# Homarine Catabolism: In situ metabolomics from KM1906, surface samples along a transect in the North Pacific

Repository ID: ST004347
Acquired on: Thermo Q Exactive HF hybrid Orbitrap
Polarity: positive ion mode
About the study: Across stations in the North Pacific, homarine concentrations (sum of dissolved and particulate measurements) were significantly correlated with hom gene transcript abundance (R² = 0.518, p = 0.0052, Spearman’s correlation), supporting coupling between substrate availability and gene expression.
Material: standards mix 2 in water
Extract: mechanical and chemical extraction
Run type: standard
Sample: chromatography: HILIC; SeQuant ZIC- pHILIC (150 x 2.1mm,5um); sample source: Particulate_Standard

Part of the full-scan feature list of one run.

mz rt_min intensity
304.248 12.70 3.1e4
145.934 12.70 2.8e4
278.995 12.72 7.0e4
163.033 12.73 8.3e4
87.045 12.73 5.5e4
222.057 12.73 2.9e4
101.028 12.75 4.1e4
416.979 12.75 2.8e4
81.045 12.78 8.8e4
101.108 12.78 4.8e4
338.181 12.78 3.2e4
248.053 12.78 2.8e4
501.914 12.79 3.9e4
294.022 12.79 3.5e4
144.102 12.79 3.1e4
189.076 12.79 3.0e4
310.150 12.81 4.1e4
206.102 12.81 3.7e4
166.050 12.81 3.2e4
411.989 12.81 2.9e4
259.008 12.82 1.2e5
87.092 12.82 3.4e4
97.029 12.85 1.1e5
454.961 12.85 2.9e4
102.128 12.87 4.2e4
360.181 12.87 3.5e4
339.264 12.87 3.4e4
499.952 12.87 3.1e4
201.018 12.87 3.0e4
302.998 12.87 2.9e4
114.956 12.88 9.1e4
151.097 12.88 3.4e4
314.147 12.88 2.9e4
224.078 12.90 2.9e4
415.982 12.91 3.0e4
329.084 12.93 1.3e5
370.098 12.93 4.5e4
120.066 12.93 3.9e4
365.156 12.94 1.1e5
261.037 12.94 9.1e4
105.045 12.96 4.2e4
144.102 12.96 2.9e4
113.108 12.97 1.1e5
95.086 12.97 5.8e4
213.016 12.97 4.5e4
439.995 12.99 3.8e4
215.019 12.99 3.7e4
179.054 12.99 3.0e4
500.949 12.99 2.8e4
278.064 13.00 6.8e4
116.011 13.00 3.8e4
99.041 13.00 3.0e4
290.123 13.02 3.7e4
496.918 13.02 3.6e4
184.075 13.02 3.3e4
172.153 13.02 2.9e4
229.199 13.02 2.8e4
365.060 13.03 4.4e4
183.036 13.03 3.3e4
243.017 13.03 3.2e4
167.047 13.05 1.1e5
83.018 13.06 5.9e4
260.009 13.08 4.9e4
116.071 13.08 3.8e4
60.058 13.09 1.3e5
104.107 13.09 1.2e5
248.170 13.09 2.8e4
60.067 13.11 3.3e4
96.056 13.11 3.1e4
112.062 13.12 1.1e5
308.990 13.12 4.2e4
137.056 13.12 3.3e4
304.248 13.12 3.0e4
370.991 13.12 2.9e4
272.143 13.12 2.9e4
213.077 13.12 2.8e4
89.060 13.12 2.8e4
450.006 13.14 4.2e4
536.165 13.14 3.1e4
142.996 13.14 2.8e4
88.051 13.15 3.4e4
81.045 13.17 8.1e4
468.017 13.17 4.1e4
428.037 13.18 8.2e4
159.022 13.18 3.3e4
492.035 13.18 3.2e4
115.060 13.18 2.9e4
118.035 13.20 1.8e5
95.050 13.20 1.2e5
60.058 13.21 1.4e5
240.142 13.21 4.0e4
101.028 13.23 4.7e4
199.053 13.23 3.3e4
294.982 13.24 1.5e5
308.962 13.24 5.8e4
269.968 13.24 4.9e4
135.102 13.24 3.6e4
230.140 13.24 3.3e4
102.128 13.24 2.9e4
376.954 13.26 6.8e4
293.986 13.26 5.7e4
378.951 13.26 3.9e4
160.097 13.26 3.1e4
228.019 13.26 2.9e4
123.395 13.26 2.9e4
491.033 13.28 1.1e5
332.964 13.28 6.8e4
406.013 13.28 6.3e4
591.031 13.28 5.2e4
227.266 13.28 4.9e4
106.038 13.28 3.6e4
416.979 13.28 3.1e4
341.104 13.29 3.7e4
411.989 13.29 3.6e4
229.013 13.29 3.2e4
331.931 13.29 3.0e4
567.062 13.31 5.7e4
74.033 13.31 3.2e4
191.164 13.31 3.1e4
251.958 13.32 5.2e4
234.185 13.32 4.1e4
210.123 13.32 3.7e4
98.978 13.32 2.8e4
422.036 13.34 1.6e5
392.288 13.34 4.3e4
314.966 13.34 3.3e4
216.095 13.35 5.7e4
334.962 13.35 4.2e4
197.995 13.37 3.2e4
396.037 13.37 3.0e4
99.532 13.38 5.2e4
502.915 13.38 3.7e4
243.017 13.38 3.6e4
186.185 13.38 2.8e4
180.073 13.40 3.6e4
241.004 13.40 3.0e4
164.136 13.40 2.9e4
114.956 13.44 8.7e4
296.036 13.44 3.0e4
329.964 13.46 2.8e4
159.016 13.49 8.5e4
142.048 13.49 4.1e4
341.104 13.49 3.6e4
87.092 13.49 3.1e4
107.086 13.49 2.9e4
323.057 13.49 2.8e4
439.995 13.50 3.8e4
184.075 13.50 3.4e4
227.264 13.52 5.1e4
544.940 13.52 2.9e4
151.097 13.53 3.4e4
308.991 13.55 4.9e4
77.039 13.55 4.5e4
140.067 13.55 3.7e4
101.060 13.55 3.2e4
125.091 13.55 3.1e4
155.107 13.55 2.8e4
314.147 13.55 2.8e4
228.019 13.56 3.3e4
159.065 13.56 2.9e4
272.143 13.56 2.9e4
131.118 13.56 2.8e4
188.128 13.58 3.0e4
542.941 13.59 5.0e4
99.041 13.59 3.7e4
145.934 13.59 3.2e4
254.999 13.59 3.0e4
216.096 13.61 6.8e4
329.965 13.61 3.5e4
427.061 13.62 7.3e4
171.138 13.62 3.1e4
350.017 13.62 2.8e4
142.002 13.64 1.1e5
154.948 13.64 3.7e4
84.045 13.64 3.3e4
499.952 13.64 3.0e4
297.049 13.65 4.7e4
267.977 13.65 4.3e4
208.127 13.65 3.2e4
530.975 13.67 3.3e4
253.965 13.68 4.3e4
215.019 13.68 3.1e4
95.546 13.70 5.8e4
572.001 13.70 3.3e4
339.264 13.70 3.1e4
415.982 13.71 3.4e4
184.075 13.71 2.8e4
101.108 13.73 2.9e4
229.199 13.73 2.8e4
212.986 13.74 3.0e4
529.973 13.76 1.2e5
383.530 13.76 8.1e4
140.997 13.76 7.4e4
152.057 13.76 5.7e4
501.914 13.76 4.6e4
500.949 13.76 4.0e4
87.056 13.76 3.0e4
73.066 13.77 2.7e4
570.999 13.79 9.7e4
160.097 13.79 2.9e4
